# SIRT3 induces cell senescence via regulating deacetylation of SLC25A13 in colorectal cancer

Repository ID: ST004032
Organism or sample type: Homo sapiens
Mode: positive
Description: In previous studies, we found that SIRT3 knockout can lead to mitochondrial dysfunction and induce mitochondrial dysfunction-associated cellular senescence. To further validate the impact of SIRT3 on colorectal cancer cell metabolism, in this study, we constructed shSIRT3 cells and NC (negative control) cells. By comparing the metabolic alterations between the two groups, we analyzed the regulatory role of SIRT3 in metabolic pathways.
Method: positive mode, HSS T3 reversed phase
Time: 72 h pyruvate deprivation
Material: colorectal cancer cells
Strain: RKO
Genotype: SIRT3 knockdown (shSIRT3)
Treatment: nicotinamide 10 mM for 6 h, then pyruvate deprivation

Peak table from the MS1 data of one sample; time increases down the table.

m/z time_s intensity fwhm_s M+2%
91.0086 809 2.7e6 3 -
142.9829 809 2.4e6 3 -
142.9904 809 2.4e6 3 -
123.0484 809 2.2e6 3 -
130.0343 809 2.2e6 3 -
108.5174 809 2.2e6 4 -
400.7615 809 2.2e6 4 -
92.5034 809 2.1e6 3 -
100.9565 809 2.0e6 3 -
154.0041 809 2.0e6 3 -
211.0094 809 2.0e6 3 -
132.0315 809 1.9e6 3 -
112.5161 809 1.9e6 3 -
140.9609 809 1.8e6 3 -
145.9797 809 1.8e6 3 -
185.9823 809 1.7e6 3 -
195.0189 809 1.7e6 6 -
185.0225 809 1.6e6 3 -
152.0460 809 1.6e6 3 -
125.9718 809 1.5e6 3 -
167.9854 809 1.5e6 3 -
168.9795 809 1.4e6 3 -
297.1449 809 1.4e6 4 -
104.0302 809 1.3e6 3 -
134.5292 809 1.3e6 3 -
327.9166 809 1.1e6 4 -
343.7854 809 1.1e6 6 -
203.9701 809 9.8e5 8 -
180.0434 809 9.7e5 6 -
184.0721 809 9.0e5 6 -
312.9410 809 8.8e5 4 -
82.0528 809 7.2e5 10 -
202.9950 809 6.9e5 3 -
331.2824 809 6.4e5 6 -
478.3267 809 6.3e5 7 -
97.9913 810 4.5e6 3 -
166.9899 810 4.3e6 12 -
198.0162 810 3.9e6 5 -
115.9637 810 3.8e6 8 -
163.9898 810 3.4e6 6 -
181.9768 810 3.0e6 13 -
120.5269 810 2.8e6 3 -
99.0125 810 2.1e6 12 -
116.5238 810 2.1e6 10 -
243.0008 810 2.0e6 4 -
122.0216 810 1.6e6 3 -
200.0116 810 1.5e6 5 -
110.0152 810 1.5e6 3 -
392.7302 810 1.4e6 7 -
203.0207 810 1.3e6 6 -
221.0108 810 1.2e6 7 -
788.5403 810 1.2e6 6 -
237.0187 810 1.1e6 9 -
195.0080 810 9.5e5 6 -
524.2955 810 8.8e5 2 -
812.5382 810 8.5e5 4 -
119.0133 810 7.9e5 7 -
526.3114 810 6.8e5 5 -
310.1604 810 6.7e5 8 -
224.0104 811 6.0e6 13 -
288.1289 811 4.1e6 6 -
242.0334 811 3.9e6 38 -
125.5290 811 3.1e6 10 -
369.3494 811 2.9e6 13 -
193.0054 811 2.5e6 10 -
180.0209 811 2.1e6 11 -
88.5092 811 2.0e6 15 -
227.9815 811 1.7e6 48 -
399.7615 811 1.6e6 6 -
393.7380 811 1.6e6 8 -
137.0368 811 1.5e6 8 -
445.7325 811 1.5e6 8 -
420.7615 811 1.4e6 8 -
179.9847 811 1.2e6 8 -
129.9581 811 1.2e6 11 -
90.0069 811 1.1e6 5 -
379.7227 811 9.0e5 7 -
200.9946 811 8.3e5 15 -
131.0345 811 7.9e5 11 -
154.9812 811 7.5e5 8 -
399.7381 811 7.2e5 10 -
170.9843 812 2.0e6 14 -
109.5239 812 1.5e6 15 -
81.0450 812 9.4e5 15 -
470.2351 812 8.3e5 3 -
267.1240 812 8.0e5 7 -
378.2406 812 6.4e5 7 -
187.9995 812 6.0e5 8 -
275.1215 812 5.7e5 4 -
154.9661 812 5.2e5 15 -
199.0284 812 5.2e5 15 -
124.9558 812 4.1e5 14 -
180.9888 813 4.3e6 15 -
407.7537 813 2.7e6 8 -
194.0204 813 1.1e6 13 -
183.9845 813 1.0e6 11 -
305.2456 813 8.2e5 11 -
137.9867 813 7.7e5 15 -
125.9637 813 6.9e5 21 -
389.7248 813 5.8e5 7 -
